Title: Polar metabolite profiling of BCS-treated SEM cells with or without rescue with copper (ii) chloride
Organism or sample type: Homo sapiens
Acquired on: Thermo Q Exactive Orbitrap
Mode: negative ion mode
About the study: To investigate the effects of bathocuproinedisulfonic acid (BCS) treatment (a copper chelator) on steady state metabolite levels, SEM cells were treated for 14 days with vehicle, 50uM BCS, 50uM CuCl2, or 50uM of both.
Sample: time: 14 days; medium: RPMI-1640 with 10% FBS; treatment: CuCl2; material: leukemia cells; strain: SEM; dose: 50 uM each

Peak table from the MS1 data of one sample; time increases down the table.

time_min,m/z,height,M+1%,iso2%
18.66,931.697,5.6e5,-,-
18.66,122.962,2.0e5,-,-
18.66,117.019,1.8e5,-,-
18.66,122.931,1.4e5,-,-
18.66,690.280,1.2e5,-,-
18.66,574.821,1.2e5,-,-
18.66,100.958,1.2e5,-,-
18.69,123.971,3.6e5,-,-
18.69,228.840,3.6e5,-,-
18.69,306.922,3.5e5,-,-
18.69,84.991,2.6e5,-,-
18.69,115.001,2.2e5,-,-
18.69,481.887,1.7e5,-,-
18.69,100.002,1.6e5,-,-
18.69,408.856,1.5e5,-,-
18.69,230.624,1.3e5,-,-
18.69,527.829,1.2e5,-,-
18.71,168.973,2.3e5,-,-
18.71,222.915,1.6e5,-,-
18.71,180.958,1.5e5,-,-
18.71,438.866,1.4e5,-,-
18.71,227.259,1.2e5,-,-
18.74,478.857,2.3e5,-,-
18.74,966.017,2.0e5,-,-
18.74,932.697,1.3e5,-,-
18.76,200.957,3.1e5,-,-
18.76,150.962,1.8e5,-,-
18.76,220.147,1.6e5,-,-
18.76,229.020,1.4e5,-,-
18.76,707.773,1.4e5,-,-
18.79,163.016,2.5e5,-,-
18.79,825.230,1.5e5,-,-
18.81,825.063,1.9e5,-,-
18.81,754.422,1.4e5,-,-
18.81,772.747,1.3e5,-,-
18.81,898.210,1.3e5,-,-
18.83,878.712,1.3e5,-,-
18.83,845.229,1.3e5,-,-
18.86,156.943,1.7e5,-,-
18.88,852.716,1.8e5,-,-
18.88,134.986,1.7e5,-,-
18.88,843.388,1.4e5,-,-
18.91,746.748,2.5e5,-,-
18.91,726.751,2.3e5,-,-
18.91,779.735,2.2e5,-,-
18.91,799.731,2.1e5,37,-
18.91,885.699,1.2e5,-,-
18.93,693.766,2.8e5,-,-
18.93,673.770,2.7e5,17,-
18.93,640.783,2.0e5,20,-
18.93,567.803,1.8e5,11,-
18.93,408.855,5.1e5,11,-
18.93,840.707,3.4e5,-,-
18.93,620.786,2.9e5,-,-
18.93,832.716,1.9e5,24,-
18.93,946.672,1.7e5,-,-
18.93,587.799,1.5e5,22,-
18.95,355.873,2.8e5,15,-
18.96,456.835,5.3e5,3,8
18.96,628.774,3.8e5,-,-
18.96,375.869,3.6e5,10,-
18.96,522.806,3.6e5,-,-
18.96,734.738,3.3e5,-,-
18.96,562.800,2.0e5,-,-
18.96,856.680,1.9e5,-,-
18.96,681.758,1.6e5,21,-
18.96,648.769,1.5e5,22,-
18.96,636.760,1.3e5,-,-
18.96,689.744,1.2e5,34,-
18.98,416.842,1.1e6,7,5
18.98,350.871,9.6e5,5,-
18.98,656.756,1.1e5,30,-
18.99,310.878,1.3e6,4,7
18.99,116.929,9.0e5,-,-
18.99,194.906,3.7e5,-,-
18.99,363.860,1.4e5,-,-
18.99,583.776,1.1e5,-,-
19.00,538.780,2.1e5,8,17
19.00,644.747,1.7e5,-,-
19.00,424.829,1.6e5,26,-
19.00,578.774,1.2e5,-,-
19.01,178.934,1.4e6,-,-
19.01,432.816,6.5e5,8,14
19.01,472.808,3.7e5,-,-
19.01,222.924,1.3e5,-,-
19.01,660.721,1.2e5,-,-
19.01,652.734,1.1e5,-,-
19.03,366.845,6.4e5,4,13
19.03,554.756,2.0e5,-,-
19.04,488.782,2.5e5,-,-
19.04,676.697,1.1e5,-,-
19.06,326.852,9.4e5,4,13
19.06,448.790,5.2e5,7,20
19.06,570.730,1.7e5,-,-
19.06,200.942,7.9e5,-,-
19.06,94.993,7.3e5,-,-
19.06,382.818,5.4e5,5,25
19.06,504.756,2.0e5,-,-
19.06,140.940,1.2e5,-,-
19.08,260.880,1.5e6,2,14
